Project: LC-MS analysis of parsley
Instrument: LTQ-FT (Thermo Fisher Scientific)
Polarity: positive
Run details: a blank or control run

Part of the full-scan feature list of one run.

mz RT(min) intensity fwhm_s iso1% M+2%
656.5099 102.00 6.6e3 14 - -
377.3261 102.03 1.3e4 16 - -
1072.8815 102.03 1.2e4 25 - -
759.5938 102.03 9.8e3 25 - -
702.5151 102.03 9.1e3 14 - -
371.1012 102.03 8.9e3 29 - -
1391.1225 102.03 8.1e3 19 - -
452.3946 102.07 1.1e4 20 - -
220.3296 102.07 9.5e3 14 - -
686.5176 102.07 8.5e3 29 - -
249.2063 102.07 7.5e3 12 - -
422.3840 102.10 1.9e4 25 - -
920.6892 102.10 1.4e4 29 - -
720.5626 102.10 1.1e4 33 - -
239.1487 102.10 9.8e3 23 - -
327.6032 102.10 9.6e3 41 - -
958.4000 102.10 9.0e3 14 - -
744.5229 102.10 8.0e3 10 - -
328.2848 102.13 1.8e4 57 - -
282.2790 102.13 1.8e4 23 - -
368.5950 102.13 1.8e4 23 - -
460.7432 102.13 1.6e4 35 - -
1105.8744 102.13 1.0e4 14 - -
394.3525 102.13 9.6e3 19 - -
888.7029 102.13 8.6e3 17 - -
642.4930 102.13 7.4e3 33 - -
752.5581 102.17 1.4e4 35 - -
955.8634 102.17 1.3e4 45 - -
624.5412 102.17 1.0e4 23 - -
1221.9527 102.17 8.6e3 12 - -
849.6356 102.20 1.8e4 41 - -
776.2324 102.20 1.7e4 33 - -
816.6416 102.20 1.5e4 88 - -
706.5846 102.20 1.3e4 37 - -
728.5905 102.20 1.3e4 29 - -
833.6392 102.20 1.3e4 25 - -
844.0865 102.20 1.2e4 53 - -
1346.3925 102.20 1.1e4 31 - -
700.5574 102.24 1.7e4 78 - -
874.6839 102.24 8.2e3 19 - -
830.6577 102.24 8.1e3 29 - -
598.4895 102.27 1.8e4 43 - -
1251.1515 102.27 1.5e4 25 - -
520.9663 102.27 1.2e4 53 - -
809.5607 102.27 1.1e4 16 - -
844.6750 102.27 9.9e3 17 - -
890.6773 102.27 9.3e3 35 - -
644.5084 102.27 8.7e3 39 - -
682.5835 102.27 7.9e3 21 - -
1268.1608 102.31 2.0e4 104 - -
282.2791 102.31 2.0e4 24 - -
832.6367 102.31 1.9e4 43 - -
758.5997 102.31 1.7e4 35 - -
645.5949 102.31 1.7e4 96 - -
805.6071 102.31 1.5e4 16 - -
1101.9170 102.31 1.5e4 41 - -
701.5766 102.31 1.2e4 39 - -
837.2112 102.31 1.2e4 47 - -
1391.1248 102.31 1.1e4 12 - -
819.6256 102.31 8.3e3 25 - -
598.4688 102.31 7.5e3 17 - -
574.4334 102.31 7.4e3 8 - -
661.4862 102.31 6.7e3 12 - -
558.5816 102.34 1.0e4 12 - -
714.5487 102.34 8.8e3 23 - -
658.5713 102.34 7.7e3 29 - -
578.3535 102.34 7.4e3 14 - -
684.5059 102.34 6.7e3 20 - -
596.3652 102.34 6.0e3 14 - -
672.5054 102.34 5.5e3 19 - -
1287.0902 102.38 1.3e4 108 - -
449.3800 102.38 9.0e3 29 - -
742.6033 102.38 8.6e3 37 - -
1250.1511 102.41 2.0e4 29 - -
890.5487 102.41 1.6e4 49 - -
671.5470 102.41 1.0e4 45 - -
603.4444 102.41 8.7e3 19 - -
614.4993 102.41 8.3e3 22 - -
939.8702 102.44 1.3e4 24 - -
1252.1566 102.44 1.0e4 10 - -
812.6844 102.44 9.2e3 14 - -
704.2107 102.44 8.0e3 16 - -
590.3903 102.48 1.9e4 51 - -
702.2142 102.48 1.9e4 129 - -
619.4255 102.48 1.7e4 37 - -
556.2770 102.48 9.6e3 49 - -
851.2532 102.48 9.0e3 31 - -
327.5882 102.48 8.7e3 45 - -
610.5261 102.48 8.4e3 12 - -
249.2061 102.48 7.4e3 20 - -
643.5226 102.48 6.8e3 14 - -
425.2940 102.51 2.0e4 12 - -
368.5881 102.51 1.9e4 10 - -
650.6270 102.51 1.0e4 72 - -
310.3105 102.51 8.0e3 18 - -
669.6035 102.55 1.3e4 41 - -
198.1852 102.55 1.2e4 75 - -
936.6856 102.55 9.8e3 24 - -
632.4388 102.55 8.5e3 12 - -
626.5206 102.58 1.4e4 37 - -
670.5478 102.58 1.2e4 49 - -
642.4945 102.58 9.8e3 14 - -
643.5688 102.58 9.4e3 125 - -
1356.5483 102.58 9.4e3 31 - -
666.5635 102.58 8.9e3 45 - -
598.5040 102.58 8.8e3 18 - -
646.4526 102.58 7.6e3 14 - -
700.4982 102.58 6.0e3 18 - -
628.5162 102.58 5.8e3 18 - -
517.5940 102.61 1.2e4 102 - -
616.4790 102.61 1.1e4 88 - -
522.3274 102.61 1.0e4 14 - -
494.2963 102.61 9.0e3 31 - -
1288.0964 102.61 8.7e3 12 - -
906.6723 102.61 8.6e3 10 - -
656.5098 102.61 8.2e3 25 - -
335.2945 102.64 1.6e4 12 - -
355.0698 102.64 1.1e4 10 - -
537.1499 102.68 1.8e4 14 - -
703.2133 102.68 1.3e4 98 - -
800.6474 102.68 1.2e4 8 - -
640.5711 102.68 1.1e4 39 - -
939.8598 102.68 9.4e3 27 - -
374.3030 102.71 1.7e4 18 - -
397.3791 102.71 1.5e4 27 - -
1159.9610 102.71 1.1e4 45 - -
893.6632 102.71 1.0e4 49 - -
645.5835 102.71 1.0e4 29 - -
666.5609 102.71 8.7e3 88 - -
451.0698 102.75 1.3e4 80 - -
450.2236 102.75 1.3e4 78 - -
655.5510 102.75 1.2e4 31 - -
427.2461 102.75 1.1e4 8 - -
271.1881 102.75 1.0e4 33 - -
478.3012 102.75 9.2e3 29 - -
327.6105 102.75 9.1e3 16 - -
552.8638 102.75 8.8e3 18 - -
1290.1760 102.78 1.6e4 98 - -
876.6629 102.78 1.5e4 47 - -
895.5045 102.78 1.4e4 19 - -
920.6872 102.78 1.2e4 38 - -
658.5105 102.78 9.2e3 31 - -
672.5264 102.82 1.5e4 48 - -
809.5563 102.82 1.5e4 17 - -
452.3371 102.82 1.3e4 17 - -
1270.1651 102.82 1.3e4 43 - -
1252.1541 102.82 9.7e3 27 - -
368.5952 102.85 2.0e4 23 - -
853.5873 102.85 1.9e4 23 - -
330.3366 102.85 1.4e4 47 - -
559.8869 102.85 1.1e4 151 - -
699.5970 102.85 9.8e3 45 - -
863.6512 102.85 7.5e3 37 - -
570.4577 102.85 7.1e3 27 - -
672.5057 102.85 5.9e3 25 - -
788.6126 102.89 1.6e4 17 - -
253.0857 102.89 1.5e4 21 - -
564.2761 102.89 1.3e4 82 - -
842.1113 102.89 1.0e4 31 - -
752.5575 102.89 9.8e3 15 - -
628.4999 102.92 1.8e4 33 - -
663.4544 102.92 1.5e4 36 - -
1279.9961 102.92 1.3e4 31 - -
595.3456 102.92 1.1e4 27 - -
684.5633 102.92 1.1e4 41 - -
496.3628 102.92 1.0e4 12 - -
460.7552 102.96 1.6e4 33 - -
680.4817 102.96 1.3e4 89 - -
633.4548 102.96 1.3e4 56 - -
480.2794 102.96 1.2e4 80 - -
609.5342 102.96 1.1e4 15 - -
691.4974 102.96 1.0e4 34 - -
327.6131 102.96 7.8e3 19 - -
327.6048 102.96 7.4e3 12 - -
394.9334 102.99 2.0e4 29 - -
667.5863 102.99 8.5e3 31 - -
589.4285 103.03 1.5e4 25 - -
468.3323 103.03 1.2e4 15 - -
580.5145 103.03 7.6e3 15 - -
642.4946 103.06 9.1e3 29 - -
931.7452 103.06 8.2e3 21 - -
534.3275 103.06 7.9e3 23 - -
824.7725 103.06 7.8e3 19 - -
1333.0883 103.06 6.2e3 29 - -
760.5564 103.06 6.1e3 17 - -
450.3218 103.09 1.2e4 27 - -
482.2959 103.09 6.9e3 25 - -
709.5159 103.13 1.4e4 54 - -
517.4701 103.13 1.2e4 58 - -
694.4965 103.13 1.1e4 21 - -
671.5487 103.13 1.1e4 23 - -
728.5887 103.13 1.1e4 58 - -
582.4946 103.13 9.6e3 53 - -
851.2517 103.13 8.2e3 10 - -
546.4063 103.13 7.3e3 11 - -
756.6201 103.13 6.9e3 15 - -
641.5569 103.13 6.6e3 17 - -
540.4620 103.13 6.2e3 21 - -
809.5597 103.16 1.6e4 21 - -
614.3426 103.16 1.6e4 13 - -
